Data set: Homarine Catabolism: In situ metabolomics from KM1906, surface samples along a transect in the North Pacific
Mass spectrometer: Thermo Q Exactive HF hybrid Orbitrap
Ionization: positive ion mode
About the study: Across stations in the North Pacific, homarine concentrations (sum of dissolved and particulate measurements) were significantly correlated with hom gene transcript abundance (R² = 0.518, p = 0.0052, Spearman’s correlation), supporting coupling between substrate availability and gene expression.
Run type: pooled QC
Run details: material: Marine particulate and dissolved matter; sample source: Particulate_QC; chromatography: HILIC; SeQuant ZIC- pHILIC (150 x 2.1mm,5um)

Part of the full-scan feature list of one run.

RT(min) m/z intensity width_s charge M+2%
19.16 83.039 7.1e4 6 - -
19.17 503.913 3.3e4 13 - -
19.19 101.028 5.2e4 9 - -
19.19 155.107 3.0e4 18 - -
19.20 199.169 4.6e4 13 - -
19.22 227.245 4.8e4 15 - -
19.22 104.050 3.1e4 31 - -
19.22 110.060 3.0e4 33 - -
19.23 153.033 3.3e4 40 - -
19.25 416.979 3.9e4 26 - -
19.25 198.185 3.1e4 31 - -
19.25 274.274 3.1e4 24 - -
19.26 126.035 3.9e4 56 - -
19.26 260.151 3.2e4 8 - -
19.29 392.288 3.4e4 51 - -
19.29 278.995 3.3e4 6 - -
19.29 304.248 3.1e4 14 - -
19.32 329.965 3.8e4 17 - -
19.34 141.014 4.2e4 4 - -
19.34 128.107 3.1e4 7 - -
19.34 273.127 3.0e4 38 - -
19.35 183.078 4.1e4 38 - -
19.37 394.007 3.1e4 21 - -
19.38 244.024 3.4e4 21 - -
19.38 122.687 3.3e4 23 - -
19.38 183.036 3.0e4 10 - -
19.38 172.153 3.0e4 34 - -
19.40 216.095 6.7e4 5 - -
19.40 214.972 4.1e4 15 - -
19.40 83.039 3.3e4 11 - -
19.41 439.995 3.6e4 24 - -
19.41 180.073 3.4e4 13 - -
19.41 99.988 3.3e4 23 - -
19.41 167.107 3.2e4 26 - -
19.43 197.995 3.6e4 8 - -
19.43 107.086 3.2e4 33 - -
19.43 169.122 2.9e4 8 - -
19.44 125.020 9.3e4 222 - -
19.44 454.961 3.8e4 72 - -
19.46 229.199 3.8e4 21 - -
19.46 161.013 3.3e4 9 - -
19.46 272.970 2.9e4 7 - -
19.47 500.950 4.5e4 31 - -
19.47 239.964 4.4e4 47 - -
19.47 123.117 2.9e4 11 - -
19.49 115.095 7.2e4 7 - -
19.49 159.008 4.1e4 23 - -
19.49 368.958 3.2e4 16 - -
19.49 199.053 3.1e4 23 - -
19.49 260.009 3.0e4 15 - -
19.50 126.066 3.8e4 82 - -
19.50 262.050 3.7e4 41 - -
19.50 212.165 3.1e4 12 - -
19.52 216.095 7.3e4 7 - -
19.52 101.071 3.0e4 5 - -
19.53 77.039 5.9e4 10 - -
19.53 142.996 3.6e4 24 - -
19.53 329.965 3.6e4 31 - -
19.53 254.999 3.5e4 31 - -
19.53 360.181 3.2e4 18 - -
19.53 247.961 3.1e4 45 - -
19.55 114.956 1.5e5 201 - -
19.55 470.939 3.1e4 13 - -
19.56 241.155 4.5e4 39 - -
19.56 144.138 3.1e4 39 - -
19.56 174.993 2.9e4 13 - -
19.58 142.002 1.0e5 205 - -
19.58 242.000 4.1e4 5 - -
19.58 260.151 3.9e4 4 - -
19.58 171.138 3.5e4 18 - -
19.58 240.143 3.1e4 11 - -
19.58 141.091 3.0e4 8 - -
19.58 213.973 2.9e4 13 - -
19.59 85.051 4.6e4 19 - -
19.61 438.999 3.9e4 14 - -
19.61 267.976 3.7e4 27 - -
19.61 543.942 3.2e4 8 - -
19.61 502.915 3.0e4 6 - -
19.62 227.242 5.2e4 73 - -
19.62 343.296 4.2e4 123 - -
19.62 141.114 3.5e4 15 - -
19.67 77.039 6.8e4 33 - -
19.67 83.018 6.7e4 56 - -
19.67 214.972 4.6e4 5 - -
19.67 175.990 3.6e4 36 - -
19.67 497.920 3.3e4 19 - -
19.67 230.085 2.9e4 14 - -
19.68 542.941 4.2e4 70 - -
19.68 218.003 4.1e4 53 - -
19.68 188.923 3.8e4 70 - -
19.68 110.060 3.5e4 25 - -
19.71 244.024 3.7e4 10 - -
19.71 206.934 3.2e4 15 - -
19.71 116.953 2.9e4 11 - -
19.73 85.077 3.9e4 14 - -
19.73 416.979 3.1e4 19 - -
19.76 99.067 4.9e4 21 - -
19.76 98.978 3.0e4 7 - -
19.77 122.072 3.8e4 42 - -
19.77 234.134 3.2e4 14 - -
19.77 128.107 3.0e4 5 - -
19.77 123.396 2.9e4 15 - -
19.77 260.151 2.9e4 11 - -
19.77 122.687 2.9e4 34 - -
19.79 415.982 3.8e4 61 - -
19.80 383.400 3.9e4 35 - -
19.80 327.001 3.3e4 17 - -
19.82 279.159 9.3e4 124 - -
19.82 95.019 3.4e4 19 - -
19.83 499.953 4.7e4 11 - -
19.87 290.269 3.5e4 30 - -
19.87 336.326 3.1e4 29 - -
19.90 262.050 3.4e4 7 - -
19.91 101.071 4.0e4 19 - -
19.91 91.030 3.0e4 6 - -
19.93 227.246 4.6e4 6 - -
19.93 111.117 3.5e4 9 - -
19.93 139.112 3.0e4 28 - -
19.96 260.009 3.1e4 22 - -
19.99 122.097 3.5e4 22 - -
20.00 261.006 3.2e4 31 - -
20.00 169.122 3.1e4 28 - -
20.03 178.023 3.8e4 71 - -
20.05 183.033 3.8e4 33 - -
20.05 228.019 3.3e4 7 - -
20.06 499.952 3.6e4 13 - -
20.06 439.995 3.0e4 21 - -
20.08 99.988 3.8e4 24 - -
20.09 130.086 3.3e4 5 - -
20.09 199.054 3.1e4 30 - -
20.11 144.138 3.9e4 101 - -
20.11 174.993 3.6e4 8 - -
20.12 112.062 2.0e5 13 - -
20.12 70.066 1.2e5 34 - -
20.12 95.061 8.3e4 14 - -
20.12 69.045 8.0e4 12 - -
20.12 85.051 7.4e4 9 - -
20.12 96.056 6.7e4 14 - -
20.12 120.056 6.0e4 13 - -
20.12 227.249 5.1e4 13 - -
20.12 137.057 4.6e4 10 - -
20.12 180.073 4.0e4 6 - -
20.12 155.107 3.1e4 12 - -
20.14 159.022 5.6e4 7 - -
20.14 144.031 4.6e4 69 - -
20.14 123.117 3.8e4 37 - -
20.14 142.123 3.4e4 9 - -
20.14 229.199 3.2e4 24 - -
20.14 146.078 3.1e4 5 - -
20.15 142.048 4.5e4 19 - -
20.15 370.991 4.0e4 54 - -
20.15 192.954 3.9e4 49 - -
20.15 183.034 3.4e4 11 - -
20.15 172.153 3.2e4 31 - -
20.17 89.108 4.4e4 11 - -
20.17 84.056 4.3e4 14 - -
20.17 329.965 3.8e4 6 - -
20.18 241.155 3.8e4 13 - -
20.18 70.041 3.8e4 12 - -
20.18 230.085 3.6e4 5 - -
20.18 142.996 3.2e4 44 - -
20.20 262.050 3.9e4 17 - -
20.20 198.185 3.5e4 34 - -
20.20 336.326 3.4e4 10 - -
20.20 140.067 3.4e4 40 - -
20.20 89.060 3.3e4 23 - -
20.20 107.086 3.1e4 44 - -
20.21 122.687 3.2e4 7 - -
20.23 171.138 3.2e4 62 - -
20.24 119.069 2.1e5 225 - -
20.24 208.967 3.4e4 102 - -
20.26 98.978 3.3e4 29 - -
20.27 186.185 3.1e4 15 - -
20.29 260.151 3.5e4 24 - -
20.29 67.042 2.9e4 30 - -
20.30 160.023 6.7e4 105 - -
20.30 80.980 5.3e4 7 - -
20.30 122.097 3.3e4 19 - -
20.30 273.127 3.0e4 17 - -
20.30 83.039 2.9e4 7 - -
20.32 91.030 3.4e4 18 - -
20.35 104.050 3.6e4 14 - -
20.36 230.065 3.1e4 15 - -
20.38 145.028 4.3e4 28 - -
20.39 290.269 3.9e4 43 - -
20.39 503.913 3.1e4 11 - -
20.41 146.078 3.8e4 20 - -
20.41 227.024 3.2e4 20 - -
20.42 499.952 3.5e4 14 - -
20.42 84.064 3.1e4 12 - -
20.42 141.091 3.1e4 37 - -
20.44 496.918 5.6e4 194 - -
20.44 397.972 3.9e4 14 - -
20.45 202.997 3.0e4 19 - -
20.47 315.999 4.2e4 5 - -
20.47 218.003 3.8e4 17 - -
20.47 424.263 3.8e4 21 - -
20.47 228.019 3.6e4 31 - -
20.47 104.107 3.0e4 35 - -
20.50 77.039 6.8e4 24 - -
